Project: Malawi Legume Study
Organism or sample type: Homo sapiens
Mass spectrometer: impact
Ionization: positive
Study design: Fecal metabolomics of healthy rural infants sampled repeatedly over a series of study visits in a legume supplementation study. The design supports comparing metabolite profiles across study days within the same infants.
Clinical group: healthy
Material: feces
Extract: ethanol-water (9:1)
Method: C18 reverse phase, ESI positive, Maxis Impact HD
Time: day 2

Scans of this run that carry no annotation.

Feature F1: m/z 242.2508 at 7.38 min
strong (>30%): 242.250
medium (5-30%): 221.162 215.940 184.176 178.083 130.976 125.063 105.003 83.089

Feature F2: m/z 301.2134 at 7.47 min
strong (>30%): 301.212
medium (5-30%): 258.254
weak (<5%): 294.279 283.709 283.074 276.265 259.256 258.050 241.243 240.244 240.208 239.236 239.196 230.223 205.184 199.052 188.176 136.042 133.088 132.115 125.092 124.106 117.095 111.121 110.110 107.084 102.089 101.068 98.098 96.103 91.067 90.982 86.109 85.107 83.076 82.078

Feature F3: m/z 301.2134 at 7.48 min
strong (>30%): 301.214
medium (5-30%): 258.252 257.249
weak (<5%): 299.281 299.196 299.121 280.007 277.265 276.266 276.229 275.235 263.217 259.253 258.883 258.715 258.199 240.235 239.242 237.009 223.214 196.178 186.894 150.137 137.137 133.996 129.852 126.099 118.101 111.088 110.109 95.070 90.069 89.064 83.090 82.079 81.073

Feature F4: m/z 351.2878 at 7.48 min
strong (>30%): 351.288
medium (5-30%): 334.300 331.299 331.214 266.150 248.094 225.044 183.038 177.009 121.068 95.089
weak (<5%): 349.233 347.194 305.214 305.170 241.004 233.079 214.872 193.172 176.110 90.980

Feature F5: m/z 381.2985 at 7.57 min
strong (>30%): 381.300
medium (5-30%): 358.199 357.193 341.185 189.008 174.993
weak (<5%): 379.212 370.227 359.194 343.185 339.181 281.144 254.256 242.095 226.056 213.038 203.027 199.026 199.006 191.000 187.012 183.054 181.004 171.005 167.040 163.032 157.000 149.013 148.014 144.995 143.005 140.985 135.007 131.002 126.977 118.091

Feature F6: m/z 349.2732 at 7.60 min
strong (>30%): 349.270
medium (5-30%): 332.180 184.874 184.081 136.067
weak (<5%): 347.232

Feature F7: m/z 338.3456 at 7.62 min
strong (>30%): 338.348 329.161 321.314 301.140 261.224 209.153 193.059 169.021 123.117 121.105

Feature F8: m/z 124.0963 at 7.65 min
strong (>30%): 84.047 81.051

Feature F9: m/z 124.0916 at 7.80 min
strong (>30%): 124.092
medium (5-30%): 116.977 96.059 92.110

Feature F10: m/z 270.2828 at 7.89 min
strong (>30%): 252.269 251.189 250.973 231.085 216.977 214.216 211.187 202.048 98.121 93.075

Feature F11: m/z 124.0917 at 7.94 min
strong (>30%): 124.091
medium (5-30%): 108.066 83.068
weak (<5%): 122.073 119.963 107.063

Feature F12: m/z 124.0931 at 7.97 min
strong (>30%): 124.091
weak (<5%): 115.964 102.964

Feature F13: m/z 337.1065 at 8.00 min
strong (>30%): 337.105
medium (5-30%): 235.132 114.105 83.091
weak (<5%): 335.213 335.174 319.137 298.083 237.220 186.144 184.072 149.072 85.106

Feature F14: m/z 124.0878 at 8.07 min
strong (>30%): 124.091
medium (5-30%): 115.968
weak (<5%): 116.971 102.958 82.065

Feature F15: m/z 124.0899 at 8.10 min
strong (>30%): 124.090
weak (<5%): 116.956 115.968 84.959

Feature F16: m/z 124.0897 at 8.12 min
strong (>30%): 124.091
weak (<5%): 115.966 84.085

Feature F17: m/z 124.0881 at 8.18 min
strong (>30%): 124.090
medium (5-30%): 84.062

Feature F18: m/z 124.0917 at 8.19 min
strong (>30%): 124.091
weak (<5%): 83.066 74.943

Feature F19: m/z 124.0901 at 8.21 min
strong (>30%): 124.091
weak (<5%): 116.976 115.943 83.065

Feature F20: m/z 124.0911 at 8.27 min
strong (>30%): 124.091
weak (<5%): 121.136 116.977

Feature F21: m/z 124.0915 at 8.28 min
strong (>30%): 124.091
medium (5-30%): 83.067
weak (<5%): 116.968 115.968 114.966 106.071 102.980 92.946

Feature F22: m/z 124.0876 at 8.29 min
strong (>30%): 124.091
weak (<5%): 116.969 83.065

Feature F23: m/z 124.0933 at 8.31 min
strong (>30%): 124.091
weak (<5%): 116.976 83.063

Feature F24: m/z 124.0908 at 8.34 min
strong (>30%): 124.091
weak (<5%): 115.968 84.050 82.948

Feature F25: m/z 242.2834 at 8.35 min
strong (>30%): 242.287
medium (5-30%): 184.890 172.090
weak (<5%): 216.119 173.101 90.983 85.105

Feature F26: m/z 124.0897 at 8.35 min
strong (>30%): 124.091
weak (<5%): 116.978 115.969 107.064 84.067 83.064

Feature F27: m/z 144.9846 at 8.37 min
strong (>30%): 144.985 121.970
medium (5-30%): 131.964 123.970 104.050
weak (<5%): 122.971

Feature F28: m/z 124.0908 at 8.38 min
strong (>30%): 124.090
weak (<5%): 115.968 105.960 83.066

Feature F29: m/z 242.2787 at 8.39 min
strong (>30%): 184.890 182.897 115.968
medium (5-30%): 205.183 189.167 187.179

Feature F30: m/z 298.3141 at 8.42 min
strong (>30%): 298.312
medium (5-30%): 250.884 184.891
weak (<5%): 256.274 177.166 149.135
